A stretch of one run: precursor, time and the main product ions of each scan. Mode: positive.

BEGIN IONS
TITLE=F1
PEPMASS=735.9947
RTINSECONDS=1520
307.2624 10
309.2782 16
735.9971 999
END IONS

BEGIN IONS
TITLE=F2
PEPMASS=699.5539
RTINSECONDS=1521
90.9768 63
226.9516 187
362.9251 52
699.5538 999
END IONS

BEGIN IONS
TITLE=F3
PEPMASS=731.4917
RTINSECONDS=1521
307.2641 157
309.2802 307
731.4930 999
END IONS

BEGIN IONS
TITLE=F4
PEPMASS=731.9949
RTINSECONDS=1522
307.2632 163
309.2794 140
731.9949 999
END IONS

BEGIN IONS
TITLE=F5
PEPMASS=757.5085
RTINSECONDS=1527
226.9509 18
307.2631 20
309.2797 30
757.5087 999
END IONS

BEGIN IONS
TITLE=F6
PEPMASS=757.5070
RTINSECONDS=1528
226.9529 16
265.9636 13
307.2646 13
309.2804 26
757.5088 999
END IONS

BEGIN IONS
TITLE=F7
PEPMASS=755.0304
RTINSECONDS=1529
265.9632 619
307.2642 904
309.2794 999
753.5018 433
755.0305 426
END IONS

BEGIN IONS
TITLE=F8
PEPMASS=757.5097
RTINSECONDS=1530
307.2643 16
309.2796 24
757.5078 999
END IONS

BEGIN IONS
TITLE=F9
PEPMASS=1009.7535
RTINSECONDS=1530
90.9767 20
129.9881 23
1009.7527 999
END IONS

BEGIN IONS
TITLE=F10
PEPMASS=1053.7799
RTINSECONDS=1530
129.9873 48
265.9624 25
469.9247 23
771.5270 26
1053.7793 999
END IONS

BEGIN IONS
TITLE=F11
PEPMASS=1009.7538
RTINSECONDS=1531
129.9883 10
226.9517 8
727.4951 14
1009.7537 999
END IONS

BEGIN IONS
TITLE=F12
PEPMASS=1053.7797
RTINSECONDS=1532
90.9768 19
129.9875 25
771.5239 53
843.5473 16
1053.7795 999
END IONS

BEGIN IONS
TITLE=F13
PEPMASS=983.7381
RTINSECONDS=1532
90.9771 39
129.9876 89
265.9620 46
981.6970 39
983.7382 999
END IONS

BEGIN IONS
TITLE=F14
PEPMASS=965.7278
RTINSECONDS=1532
965.7282 999
END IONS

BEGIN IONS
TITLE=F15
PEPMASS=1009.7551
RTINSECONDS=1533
727.4981 17
728.5013 10
799.5176 9
813.5374 7
1009.7546 999
END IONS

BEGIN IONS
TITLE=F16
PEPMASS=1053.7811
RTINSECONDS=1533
771.5231 26
772.5315 14
1053.7810 999
END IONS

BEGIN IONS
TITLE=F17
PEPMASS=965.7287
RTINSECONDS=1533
965.7281 999
END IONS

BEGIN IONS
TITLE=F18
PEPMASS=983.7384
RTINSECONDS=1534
129.9881 27
981.7026 44
983.7382 999
END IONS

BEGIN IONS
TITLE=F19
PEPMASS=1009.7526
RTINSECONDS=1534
129.9878 8
727.4971 15
728.5009 8
799.5215 7
1009.7530 999
END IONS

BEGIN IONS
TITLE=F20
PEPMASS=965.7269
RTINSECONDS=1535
683.4697 9
965.7268 999
END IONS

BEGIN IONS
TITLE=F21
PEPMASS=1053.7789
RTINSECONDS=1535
771.5222 27
772.5305 20
843.5452 13
1053.7800 999
END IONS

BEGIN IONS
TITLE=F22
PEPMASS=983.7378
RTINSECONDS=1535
981.7003 62
983.7377 999
END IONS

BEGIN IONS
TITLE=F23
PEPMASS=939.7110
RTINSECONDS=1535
939.7115 999
END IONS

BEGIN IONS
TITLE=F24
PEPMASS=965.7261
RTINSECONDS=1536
683.4700 10
755.4912 6
965.7274 999
END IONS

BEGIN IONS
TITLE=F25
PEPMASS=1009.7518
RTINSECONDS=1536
727.4970 16
728.5013 6
799.5221 8
1009.7548 999
END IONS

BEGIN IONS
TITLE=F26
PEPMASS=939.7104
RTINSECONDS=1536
265.9618 16
939.7125 999
END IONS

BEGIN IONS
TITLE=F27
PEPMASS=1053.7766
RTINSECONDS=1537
129.9881 24
771.5229 34
1053.7803 999
END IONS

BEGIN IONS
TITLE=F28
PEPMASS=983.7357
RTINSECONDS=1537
129.9891 24
265.9626 33
981.7010 127
983.7381 999
END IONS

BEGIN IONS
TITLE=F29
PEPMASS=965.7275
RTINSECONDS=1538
683.4711 9
965.7271 999
END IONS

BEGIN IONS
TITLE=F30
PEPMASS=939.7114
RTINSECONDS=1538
265.9630 15
939.7112 999
END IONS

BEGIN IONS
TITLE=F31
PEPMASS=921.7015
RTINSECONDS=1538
639.4436 14
921.7006 999
END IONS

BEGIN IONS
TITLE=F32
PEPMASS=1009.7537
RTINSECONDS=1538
727.4944 14
728.5036 7
799.5159 12
1009.7527 999
END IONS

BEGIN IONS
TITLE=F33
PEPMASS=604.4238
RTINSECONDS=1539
90.9768 54
129.9884 51
226.9516 96
265.9635 197
604.4246 999
END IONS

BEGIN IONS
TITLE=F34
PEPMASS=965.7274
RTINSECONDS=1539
683.4733 13
684.4746 6
755.4926 7
965.7275 999
END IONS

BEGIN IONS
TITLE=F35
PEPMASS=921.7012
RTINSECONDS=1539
639.4448 5
921.7008 999
END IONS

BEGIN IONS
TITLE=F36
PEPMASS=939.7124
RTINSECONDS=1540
937.6735 60
939.7111 999
END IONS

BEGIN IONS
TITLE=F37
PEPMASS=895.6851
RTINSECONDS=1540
129.9878 19
226.9523 22
265.9634 62
895.6840 999
END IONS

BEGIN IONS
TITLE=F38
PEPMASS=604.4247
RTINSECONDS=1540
85.9981 29
90.9768 49
129.9880 55
226.9519 82
265.9630 186
604.4249 999
END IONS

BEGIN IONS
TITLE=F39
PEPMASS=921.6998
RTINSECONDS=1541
921.7007 999
END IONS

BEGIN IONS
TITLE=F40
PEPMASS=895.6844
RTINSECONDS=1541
129.9875 13
226.9526 32
265.9630 53
401.9381 16
895.6847 999
END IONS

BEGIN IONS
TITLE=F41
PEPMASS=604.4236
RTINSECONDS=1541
90.9768 32
129.9880 41
226.9514 61
265.9627 139
604.4238 999
END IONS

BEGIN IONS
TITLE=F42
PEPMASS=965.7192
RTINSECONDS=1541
129.9873 8
226.9512 5
265.9613 6
683.4722 8
755.4943 5
965.7278 999
END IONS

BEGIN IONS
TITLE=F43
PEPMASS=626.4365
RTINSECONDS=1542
626.4375 999
END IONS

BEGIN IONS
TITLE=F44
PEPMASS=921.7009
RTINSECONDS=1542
921.7021 999
END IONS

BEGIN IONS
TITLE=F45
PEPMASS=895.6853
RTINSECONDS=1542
90.9768 10
226.9521 27
265.9632 21
362.9255 12
895.6863 999
END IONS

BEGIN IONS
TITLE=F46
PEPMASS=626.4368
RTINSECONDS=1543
626.4375 999
END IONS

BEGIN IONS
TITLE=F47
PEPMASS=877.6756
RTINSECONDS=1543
90.9769 60
129.9881 34
226.9520 35
265.9611 45
362.9281 37
877.6740 999
END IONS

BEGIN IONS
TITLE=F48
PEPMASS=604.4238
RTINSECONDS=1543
85.9977 34
90.9765 54
129.9875 80
226.9524 153
265.9633 291
604.4246 999
END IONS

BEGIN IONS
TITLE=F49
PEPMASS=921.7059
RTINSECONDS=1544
639.4474 6
711.4659 7
921.7020 999
END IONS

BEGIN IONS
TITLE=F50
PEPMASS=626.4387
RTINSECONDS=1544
626.4379 999
END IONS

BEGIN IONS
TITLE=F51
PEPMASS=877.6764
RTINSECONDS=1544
90.9773 21
129.9881 9
226.9519 26
265.9621 19
362.9273 9
401.9377 9
877.6743 999
END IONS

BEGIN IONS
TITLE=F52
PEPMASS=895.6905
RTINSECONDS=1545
90.9766 18
226.9523 24
265.9626 18
362.9276 13
893.6510 25
895.6861 999
END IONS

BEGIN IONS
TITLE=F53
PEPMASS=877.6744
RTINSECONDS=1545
90.9767 9
129.9881 8
226.9516 15
265.9635 14
401.9376 6
877.6740 999
END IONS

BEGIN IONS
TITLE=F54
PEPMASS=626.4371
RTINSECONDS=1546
309.2806 7
626.4373 999
END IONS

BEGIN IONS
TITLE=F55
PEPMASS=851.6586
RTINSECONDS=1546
129.9877 45
226.9524 35
265.9626 105
401.9394 25
626.4386 47
626.9393 35
627.4385 26
851.6591 999
END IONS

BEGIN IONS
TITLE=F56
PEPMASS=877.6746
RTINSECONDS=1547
226.9519 6
265.9623 9
877.6755 999
END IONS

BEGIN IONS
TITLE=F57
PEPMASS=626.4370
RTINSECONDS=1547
309.2801 8
626.4379 999
END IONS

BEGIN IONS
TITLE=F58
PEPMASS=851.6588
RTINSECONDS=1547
90.9770 25
129.9881 44
226.9524 35
265.9630 69
626.4390 50
626.9373 37
648.9533 19
851.6593 999
END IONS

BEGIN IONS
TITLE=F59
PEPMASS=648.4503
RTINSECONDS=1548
613.4323 19
613.9285 16
648.4509 999
END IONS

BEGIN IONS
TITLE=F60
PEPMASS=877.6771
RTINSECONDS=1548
226.9529 5
265.9633 6
877.6761 999
END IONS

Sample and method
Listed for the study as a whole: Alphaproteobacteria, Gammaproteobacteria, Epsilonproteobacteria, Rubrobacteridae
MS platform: maXis
Study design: Sixty difficult-to-grow marine and terrestrial bacterial strains from four phyla were cultivated and their intracellular metabolomes profiled by LC-MS/MS. The aim was to compare metabolic potential across strains and phyla and pre-select promising producers of novel natural products. The design has one extract per strain and no treatment groups.
Sample: method: C18 reversed phase, positive ESI, maXis QToF; extract: acetone extract of biomass; material: bacterial cells
Title: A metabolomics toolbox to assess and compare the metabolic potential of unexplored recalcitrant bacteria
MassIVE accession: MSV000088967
